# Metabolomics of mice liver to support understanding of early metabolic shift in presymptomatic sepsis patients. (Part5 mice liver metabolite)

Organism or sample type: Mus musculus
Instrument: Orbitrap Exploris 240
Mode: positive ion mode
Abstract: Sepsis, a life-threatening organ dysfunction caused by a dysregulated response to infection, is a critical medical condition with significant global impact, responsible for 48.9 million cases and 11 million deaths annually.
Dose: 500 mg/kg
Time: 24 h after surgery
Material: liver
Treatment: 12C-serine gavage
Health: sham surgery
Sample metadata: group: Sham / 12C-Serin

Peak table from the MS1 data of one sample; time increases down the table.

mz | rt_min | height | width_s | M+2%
99.044 | 1.97 | 1.0e5 | 3 | -
226.128 | 1.97 | 6.4e4 | 5 | -
84.044 | 1.99 | 2.6e5 | 7 | -
205.101 | 2.01 | 3.5e5 | 3 | -
264.873 | 2.03 | 2.4e5 | 7 | -
263.889 | 2.03 | 2.2e5 | 6 | -
150.969 | 2.03 | 1.7e5 | 61 | -
119.959 | 2.03 | 1.2e5 | 20 | -
462.825 | 2.03 | 8.6e4 | 5 | -
281.899 | 2.03 | 7.9e4 | 5 | -
104.963 | 2.03 | 7.7e4 | 54 | -
484.828 | 2.03 | 7.0e4 | 5 | -
189.087 | 2.06 | 5.0e5 | 4 | -
418.157 | 2.06 | 3.0e5 | 14 | -
172.060 | 2.06 | 2.9e5 | 4 | -
114.066 | 2.06 | 7.5e4 | 135 | -
162.076 | 2.07 | 3.2e5 | 4 | -
84.044 | 2.07 | 3.0e5 | 5 | -
144.066 | 2.07 | 2.4e5 | 5 | -
130.050 | 2.07 | 2.2e5 | 4 | -
251.070 | 2.07 | 1.6e5 | 3 | -
211.069 | 2.07 | 1.3e5 | 3 | -
232.165 | 2.08 | 3.6e5 | 3 | -
189.073 | 2.08 | 2.3e5 | 5 | -
190.964 | 2.10 | 5.5e5 | 4 | 4
308.899 | 2.10 | 1.6e5 | 5 | 11
162.969 | 2.10 | 1.5e5 | 4 | -
144.958 | 2.10 | 1.3e5 | 4 | -
210.089 | 2.10 | 1.0e5 | 3 | -
307.915 | 2.10 | 8.4e4 | 5 | -
208.974 | 2.10 | 7.9e4 | 3 | -
233.113 | 2.11 | 1.6e5 | 4 | -
246.145 | 2.16 | 3.0e5 | 4 | -
101.060 | 2.16 | 1.6e5 | 4 | -
176.984 | 2.16 | 1.3e5 | 4 | -
189.123 | 2.17 | 8.2e4 | 4 | -
219.134 | 2.21 | 1.9e5 | 5 | -
246.156 | 2.22 | 6.9e4 | 5 | -
141.959 | 2.23 | 1.7e5 | 6 | -
159.969 | 2.23 | 8.0e4 | 6 | -
79.956 | 2.24 | 1.0e5 | 13 | -
89.964 | 2.27 | 6.7e5 | 46 | -
135.969 | 2.27 | 3.9e5 | 57 | -
158.118 | 2.28 | 3.3e5 | 4 | -
84.044 | 2.28 | 2.4e5 | 20 | -
104.053 | 2.33 | 5.7e5 | 3 | 5
249.983 | 2.33 | 9.7e4 | 5 | -
102.055 | 2.33 | 9.3e4 | 6 | -
89.964 | 2.36 | 7.4e5 | 5 | -
274.187 | 2.41 | 7.3e4 | 5 | -
89.964 | 2.44 | 7.1e5 | 7 | -
141.066 | 2.46 | 2.3e5 | 4 | -
145.050 | 2.46 | 7.3e4 | 5 | -
85.028 | 2.46 | 6.9e4 | 5 | -
362.010 | 2.47 | 1.3e5 | 4 | -
260.197 | 2.47 | 1.3e5 | 4 | -
179.048 | 2.47 | 9.5e4 | 4 | -
161.092 | 2.48 | 1.6e5 | 4 | -
219.097 | 2.53 | 7.2e4 | 4 | -
276.167 | 2.55 | 1.1e5 | 4 | -
89.964 | 2.56 | 7.1e5 | 8 | -
200.103 | 2.60 | 8.4e4 | 5 | -
201.087 | 2.60 | 6.1e4 | 5 | -
218.114 | 2.61 | 9.0e4 | 5 | -
84.044 | 2.62 | 6.9e5 | 5 | -
229.975 | 2.62 | 6.5e4 | 5 | -
306.160 | 2.65 | 7.7e4 | 5 | -
86.096 | 2.66 | 1.4e5 | 6 | -
172.097 | 2.67 | 1.3e5 | 4 | -
260.197 | 2.71 | 2.1e5 | 5 | -
462.825 | 2.71 | 1.2e5 | 111 | -
69.045 | 2.77 | 4.1e5 | 38 | -
269.161 | 2.77 | 6.8e4 | 5 | -
89.964 | 2.79 | 7.5e5 | 11 | -
79.956 | 2.79 | 1.2e5 | 89 | -
309.138 | 2.80 | 1.1e5 | 4 | -
124.039 | 2.81 | 8.7e4 | 5 | -
146.092 | 2.82 | 5.1e5 | 4 | -
150.076 | 2.85 | 5.7e5 | 5 | -
115.039 | 2.85 | 2.3e5 | 5 | -
85.028 | 2.85 | 1.9e5 | 5 | -
73.028 | 2.85 | 1.3e5 | 5 | -
182.102 | 2.85 | 9.9e4 | 5 | -
97.028 | 2.85 | 7.4e4 | 6 | -
132.066 | 2.85 | 6.5e4 | 5 | -
69.034 | 2.85 | 6.1e4 | 5 | -
248.124 | 2.86 | 8.9e4 | 5 | -
192.159 | 2.92 | 7.7e4 | 5 | -
135.969 | 2.94 | 4.3e5 | 44 | -
176.972 | 2.96 | 2.3e5 | 193 | -
166.086 | 3.00 | 8.6e4 | 4 | -
247.129 | 3.03 | 1.6e5 | 4 | -
189.123 | 3.07 | 2.8e5 | 5 | -
374.166 | 3.14 | 6.2e4 | 5 | -
325.113 | 3.14 | 6.1e4 | 5 | -
145.050 | 3.15 | 6.5e4 | 6 | -
212.113 | 3.16 | 4.4e5 | 5 | -
163.060 | 3.16 | 3.0e5 | 5 | -
217.068 | 3.16 | 2.1e5 | 5 | -
264.873 | 3.29 | 3.2e5 | 129 | -
282.883 | 3.29 | 1.3e5 | 142 | -
191.103 | 3.29 | 9.4e4 | 5 | -
139.050 | 3.32 | 3.4e5 | 5 | -
112.051 | 3.34 | 2.9e5 | 5 | -
244.093 | 3.34 | 1.5e5 | 5 | -
251.106 | 3.35 | 6.2e4 | 5 | -
318.792 | 3.42 | 7.1e4 | 113 | -
90.948 | 3.52 | 7.9e4 | 129 | -
175.108 | 3.54 | 9.2e4 | 5 | -
137.970 | 3.54 | 8.2e4 | 136 | -
107.070 | 3.56 | 1.8e5 | 7 | -
136.953 | 3.60 | 8.0e4 | 119 | -
136.062 | 3.68 | 9.2e4 | 7 | -
278.572 | 3.70 | 8.6e4 | 7 | -
69.045 | 3.73 | 4.2e5 | 42 | -
263.889 | 3.76 | 2.6e5 | 128 | -
246.145 | 3.78 | 1.3e5 | 5 | -
239.113 | 3.78 | 9.1e4 | 5 | -
261.094 | 3.78 | 7.3e4 | 5 | -
164.948 | 3.78 | 6.9e4 | 139 | -
88.076 | 3.80 | 2.3e5 | 153 | -
119.959 | 3.80 | 1.3e5 | 101 | -
232.027 | 3.83 | 1.0e5 | 5 | -
69.070 | 3.83 | 7.9e4 | 5 | -
116.107 | 3.84 | 2.0e5 | 5 | -
69.045 | 3.85 | 3.7e5 | 5 | -
74.096 | 3.87 | 2.1e5 | 15 | -
252.897 | 3.89 | 7.9e4 | 128 | -
89.964 | 3.90 | 7.4e5 | 6 | -
484.828 | 3.90 | 1.1e5 | 91 | -
134.961 | 3.90 | 8.8e4 | 118 | -
374.166 | 3.94 | 2.5e5 | 5 | -
325.113 | 3.94 | 1.1e5 | 6 | -
281.899 | 3.94 | 9.0e4 | 114 | -
379.121 | 3.94 | 8.6e4 | 6 | -
357.139 | 3.94 | 6.3e4 | 5 | -
89.964 | 3.96 | 7.4e5 | 10 | -
97.162 | 3.99 | 1.1e5 | 2 | -
360.025 | 4.01 | 6.6e4 | 6 | -
242.089 | 4.02 | 3.6e5 | 5 | 9
189.123 | 4.02 | 8.6e4 | 5 | -
359.041 | 4.02 | 6.8e4 | 5 | -
164.147 | 4.02 | 6.1e4 | 4 | -
95.153 | 4.04 | 6.5e5 | 5 | -
241.083 | 4.04 | 6.2e4 | 5 | -
94.147 | 4.05 | 7.9e4 | 5 | -
140.152 | 4.06 | 1.5e5 | 5 | -
260.172 | 4.07 | 2.8e5 | 6 | -
89.964 | 4.11 | 7.1e5 | 13 | -
168.066 | 4.11 | 1.7e5 | 9 | -
132.102 | 4.12 | 4.6e5 | 2 | -
135.969 | 4.12 | 3.5e5 | 25 | -
150.055 | 4.12 | 1.7e5 | 9 | -
252.144 | 4.12 | 9.3e4 | 22 | -
484.828 | 4.12 | 8.9e4 | 12 | -
462.825 | 4.12 | 8.5e4 | 12 | -
69.045 | 4.14 | 5.1e5 | 21 | -
163.940 | 4.15 | 1.0e5 | 118 | -
257.247 | 4.16 | 1.5e5 | 315 | -
232.027 | 4.19 | 3.2e5 | 5 | 9
162.956 | 4.19 | 2.3e5 | 118 | -
90.971 | 4.20 | 1.3e5 | 146 | -
74.096 | 4.22 | 3.8e5 | 20 | -
88.076 | 4.22 | 2.5e5 | 6 | -
221.096 | 4.22 | 6.3e4 | 5 | -
265.112 | 4.23 | 7.3e4 | 5 | -
114.066 | 4.23 | 7.2e4 | 6 | -
239.113 | 4.24 | 2.9e5 | 3 | -
261.094 | 4.24 | 2.7e5 | 3 | -
256.139 | 4.24 | 2.0e5 | 3 | -
119.959 | 4.24 | 1.4e5 | 15 | -
145.050 | 4.24 | 1.2e5 | 3 | -
163.060 | 4.24 | 7.5e4 | 3 | -
103.050 | 4.24 | 7.3e4 | 19 | -
74.096 | 4.26 | 4.6e5 | 16 | -
219.134 | 4.26 | 1.3e5 | 4 | -
254.139 | 4.26 | 1.1e5 | 6 | -
335.006 | 4.28 | 6.1e5 | 4 | 43
138.043 | 4.28 | 4.3e5 | 4 | -
295.066 | 4.28 | 3.5e5 | 3 | -
175.002 | 4.28 | 2.6e5 | 4 | -
90.055 | 4.28 | 2.4e5 | 4 | -
118.966 | 4.28 | 1.9e5 | 42 | -
132.065 | 4.28 | 1.1e5 | 4 | -
236.971 | 4.28 | 1.1e5 | 3 | -
381.800 | 4.28 | 6.9e4 | 26 | -
119.959 | 4.29 | 1.9e5 | 116 | -
225.126 | 4.29 | 1.0e5 | 6 | -
75.969 | 4.29 | 6.4e4 | 78 | -
288.203 | 4.30 | 4.9e5 | 3 | -
148.977 | 4.30 | 2.1e5 | 56 | -
232.129 | 4.30 | 1.5e5 | 3 | -
217.992 | 4.30 | 9.3e4 | 7 | -
215.994 | 4.31 | 2.0e5 | 4 | -
216.978 | 4.31 | 6.8e4 | 4 | -
259.171 | 4.31 | 6.3e4 | 3 | -
295.891 | 4.31 | 6.1e4 | 70 | -
193.064 | 4.33 | 7.2e4 | 3 | -
88.076 | 4.34 | 2.9e5 | 11 | -
181.026 | 4.34 | 1.1e5 | 3 | -
114.066 | 4.36 | 7.2e4 | 11 | -
363.790 | 4.36 | 6.3e4 | 174 | -
167.091 | 4.37 | 6.9e5 | 9 | -
189.073 | 4.37 | 5.3e5 | 9 | -
152.107 | 4.37 | 5.0e5 | 6 | -
69.045 | 4.37 | 4.7e5 | 16 | -
146.118 | 4.37 | 4.3e5 | 9 | -
139.050 | 4.37 | 1.8e5 | 4 | -
121.040 | 4.37 | 9.0e4 | 4 | -
75.044 | 4.37 | 9.0e4 | 10 | -
119.070 | 4.37 | 7.4e4 | 9 | -
262.129 | 4.38 | 2.9e5 | 3 | -
112.051 | 4.38 | 2.1e5 | 4 | -
246.145 | 4.38 | 6.1e4 | 4 | -
219.134 | 4.40 | 4.0e5 | 3 | -
136.076 | 4.41 | 6.7e5 | 3 | -
123.044 | 4.41 | 2.0e5 | 3 | -
147.044 | 4.41 | 1.9e5 | 3 | -
282.006 | 4.41 | 1.4e5 | 3 | -
204.063 | 4.41 | 1.0e5 | 3 | -
119.049 | 4.41 | 9.4e4 | 3 | -
338.182 | 4.42 | 3.1e5 | 2 | -
207.080 | 4.45 | 9.4e4 | 3 | -
221.096 | 4.46 | 2.8e5 | 4 | -
431.819 | 4.46 | 6.8e4 | 12 | -
104.053 | 4.46 | 6.2e4 | 4 | -
261.094 | 4.47 | 7.0e5 | 4 | -
258.108 | 4.47 | 6.9e5 | 2 | -
239.113 | 4.47 | 5.4e5 | 3 | -
126.066 | 4.47 | 5.0e5 | 3 | -
256.139 | 4.47 | 4.2e5 | 3 | -
145.050 | 4.47 | 2.4e5 | 3 | -
310.176 | 4.47 | 1.5e5 | 4 | -
269.161 | 4.47 | 1.5e5 | 3 | -
85.028 | 4.47 | 1.2e5 | 4 | -
163.060 | 4.47 | 1.1e5 | 4 | -
295.102 | 4.47 | 8.0e4 | 3 | -
304.139 | 4.47 | 7.8e4 | 3 | -
127.039 | 4.47 | 6.9e4 | 4 | -
79.956 | 4.47 | 6.4e4 | 16 | -
204.087 | 4.48 | 2.0e5 | 3 | -
236.113 | 4.48 | 1.3e5 | 3 | -
349.111 | 4.48 | 9.6e4 | 3 | -
186.076 | 4.48 | 8.0e4 | 3 | -
74.060 | 4.49 | 2.6e5 | 66 | -
318.177 | 4.49 | 7.0e4 | 3 | -
667.078 | 4.50 | 5.2e5 | 3 | -
308.081 | 4.50 | 4.8e5 | 3 | -
279.101 | 4.50 | 2.1e5 | 4 | -
130.050 | 4.50 | 1.6e5 | 3 | -
260.197 | 4.50 | 1.2e5 | 3 | -
666.072 | 4.50 | 1.0e5 | 2 | -
669.078 | 4.50 | 1.0e5 | 2 | -
361.003 | 4.50 | 7.0e4 | 3 | -
132.958 | 4.51 | 6.4e5 | 20 | -
107.070 | 4.51 | 1.2e5 | 13 | -
282.120 | 4.53 | 6.8e5 | 3 | -
74.096 | 4.53 | 3.0e5 | 4 | -
344.155 | 4.54 | 1.6e5 | 4 | -
349.110 | 4.54 | 1.0e5 | 3 | -
511.200 | 4.54 | 6.3e4 | 2 | -
88.076 | 4.55 | 2.8e5 | 12 | -
247.129 | 4.55 | 2.0e5 | 3 | -
187.108 | 4.55 | 1.4e5 | 3 | -
114.091 | 4.56 | 2.3e5 | 158 | -
175.023 | 4.56 | 2.0e5 | 3 | -
252.965 | 4.56 | 9.3e4 | 3 | -
154.025 | 4.56 | 6.2e4 | 3 | -
260.160 | 4.59 | 5.5e5 | 3 | -
175.108 | 4.59 | 3.5e5 | 3 | -
104.071 | 4.59 | 2.0e5 | 3 | -
344.147 | 4.60 | 5.1e5 | 3 | -
233.150 | 4.60 | 4.4e5 | 3 | -
262.140 | 4.60 | 8.7e4 | 3 | -
283.129 | 4.60 | 7.9e4 | 3 | -
283.033 | 4.61 | 3.0e5 | 3 | -
306.155 | 4.61 | 2.7e5 | 3 | -
345.002 | 4.61 | 2.7e5 | 3 | -
133.050 | 4.61 | 2.0e5 | 3 | -
112.051 | 4.61 | 1.6e5 | 13 | -
444.926 | 4.61 | 1.5e5 | 3 | -
154.123 | 4.61 | 1.1e5 | 3 | -
118.123 | 4.61 | 8.2e4 | 3 | -
221.096 | 4.62 | 1.6e5 | 3 | -
350.181 | 4.62 | 1.1e5 | 2 | -
292.144 | 4.62 | 6.9e4 | 3 | -
215.103 | 4.63 | 7.5e4 | 4 | -
214.119 | 4.64 | 7.0e4 | 2 | -
338.182 | 4.66 | 2.1e5 | 3 | -
247.129 | 4.66 | 1.9e5 | 3 | -
86.060 | 4.66 | 1.3e5 | 5 | -
196.181 | 4.67 | 2.4e5 | 3 | -
338.075 | 4.67 | 2.3e5 | 3 | -
210.112 | 4.67 | 1.8e5 | 8 | -
136.062 | 4.67 | 1.0e5 | 19 | -
303.166 | 4.69 | 6.1e4 | 3 | -
250.144 | 4.70 | 1.5e5 | 8 | -
74.096 | 4.72 | 3.5e5 | 11 | -
202.004 | 4.72 | 3.0e5 | 4 | -
96.044 | 4.72 | 1.7e5 | 33 | -
260.197 | 4.72 | 1.6e5 | 3 | -
204.002 | 4.72 | 1.4e5 | 4 | -
222.980 | 4.72 | 1.3e5 | 2 | -
386.921 | 4.72 | 1.1e5 | 2 | -
121.954 | 4.72 | 7.7e4 | 128 | -
252.123 | 4.73 | 1.6e5 | 12 | -
368.910 | 4.73 | 1.4e5 | 3 | -
145.037 | 4.73 | 1.2e5 | 3 | -
149.961 | 4.73 | 9.4e4 | 136 | -
215.139 | 4.74 | 2.3e5 | 3 | -
251.106 | 4.74 | 7.0e4 | 3 | -
233.150 | 4.75 | 6.8e5 | 3 | -
294.181 | 4.75 | 4.6e5 | 3 | -
114.066 | 4.75 | 7.9e4 | 3 | -
172.170 | 4.75 | 7.9e4 | 7 | -
218.139 | 4.77 | 3.9e5 | 3 | -
267.134 | 4.77 | 3.0e5 | 3 | -
300.084 | 4.78 | 4.0e5 | 3 | -
202.107 | 4.78 | 1.4e5 | 3 | -
166.072 | 4.78 | 1.2e5 | 3 | -
123.092 | 4.78 | 1.0e5 | 20 | -
286.187 | 4.78 | 7.5e4 | 3 | -
303.145 | 4.79 | 1.7e5 | 3 | -
233.113 | 4.79 | 1.0e5 | 3 | -
339.059 | 4.81 | 5.2e5 | 3 | -
114.091 | 4.81 | 2.6e5 | 16 | -
97.028 | 4.81 | 9.6e4 | 3 | -
177.076 | 4.81 | 8.5e4 | 12 | -
72.044 | 4.81 | 7.6e4 | 51 | -
288.203 | 4.82 | 7.0e5 | 4 | -
236.128 | 4.82 | 3.2e5 | 11 | -
229.155 | 4.82 | 8.8e4 | 3 | -
156.138 | 4.84 | 1.4e5 | 4 | -
238.093 | 4.85 | 2.3e5 | 3 | -
215.103 | 4.85 | 7.1e4 | 3 | -
260.076 | 4.85 | 6.2e4 | 3 | -
205.118 | 4.88 | 1.3e5 | 3 | -
172.133 | 4.89 | 2.8e5 | 3 | -
271.065 | 4.90 | 2.5e5 | 3 | -
217.057 | 4.90 | 1.1e5 | 3 | -
217.068 | 4.90 | 9.6e4 | 12 | -
164.057 | 4.92 | 4.6e5 | 3 | -
165.041 | 4.92 | 2.4e5 | 3 | -
261.144 | 4.93 | 3.9e5 | 4 | -
168.066 | 4.93 | 3.8e5 | 4 | -
260.197 | 4.93 | 2.5e5 | 2 | -
238.144 | 4.94 | 3.0e5 | 15 | -
166.050 | 4.94 | 9.1e4 | 4 | -
117.055 | 4.95 | 1.1e5 | 18 | -
178.123 | 4.96 | 1.2e5 | 10 | -
176.092 | 4.96 | 7.8e4 | 4 | -
320.170 | 4.96 | 7.2e4 | 4 | -
385.129 | 4.99 | 2.5e5 | 2 | -
154.086 | 4.99 | 7.5e4 | 2 | -
203.139 | 5.00 | 7.0e5 | 3 | -
86.096 | 5.00 | 2.5e5 | 3 | -
246.206 | 5.00 | 9.0e4 | 3 | -
268.104 | 5.01 | 6.8e5 | 3 | -
161.032 | 5.01 | 6.1e5 | 3 | -
140.034 | 5.01 | 5.0e5 | 3 | -
122.024 | 5.01 | 1.9e5 | 3 | -
247.111 | 5.02 | 6.9e5 | 3 | -
288.203 | 5.02 | 4.5e5 | 3 | -
261.144 | 5.03 | 5.3e5 | 3 | -
379.753 | 5.03 | 3.4e5 | 3 | -
159.013 | 5.03 | 1.3e5 | 103 | -
369.013 | 5.04 | 4.2e5 | 3 | -
276.144 | 5.04 | 1.6e5 | 3 | -
446.272 | 5.04 | 1.1e5 | 3 | -
368.193 | 5.04 | 8.0e4 | 3 | -
199.128 | 5.04 | 7.7e4 | 3 | -
282.170 | 5.04 | 6.9e4 | 7 | -
262.165 | 5.06 | 6.3e5 | 3 | -
138.043 | 5.06 | 5.6e5 | 3 | -
599.090 | 5.06 | 4.7e5 | 3 | 48
313.125 | 5.06 | 2.7e5 | 4 | -
274.176 | 5.06 | 1.7e5 | 3 | -
457.154 | 5.06 | 1.2e5 | 3 | -
310.176 | 5.07 | 5.1e5 | 7 | -
159.028 | 5.07 | 8.8e4 | 4 | -
348.037 | 5.08 | 1.3e5 | 4 | -
114.066 | 5.08 | 9.1e4 | 35 | -
201.123 | 5.08 | 8.0e4 | 3 | -
245.100 | 5.09 | 4.4e5 | 22 | -
627.175 | 5.09 | 3.3e5 | 3 | -
288.203 | 5.10 | 3.4e5 | 3 | -
222.079 | 5.10 | 2.0e5 | 3 | -
284.099 | 5.11 | 1.0e5 | 3 | -
152.057 | 5.11 | 9.5e4 | 2 | -
246.206 | 5.11 | 7.6e4 | 3 | -
271.075 | 5.12 | 4.6e5 | 4 | -
86.096 | 5.12 | 2.8e5 | 4 | -
189.123 | 5.12 | 1.9e5 | 3 | -
203.139 | 5.14 | 6.3e5 | 3 | -
401.214 | 5.14 | 1.8e5 | 4 | -
347.229 | 5.14 | 1.3e5 | 3 | -
89.060 | 5.15 | 6.1e5 | 10 | -
173.078 | 5.15 | 1.6e5 | 4 | -
168.123 | 5.15 | 1.2e5 | 9 | -
133.086 | 5.15 | 1.1e5 | 11 | -
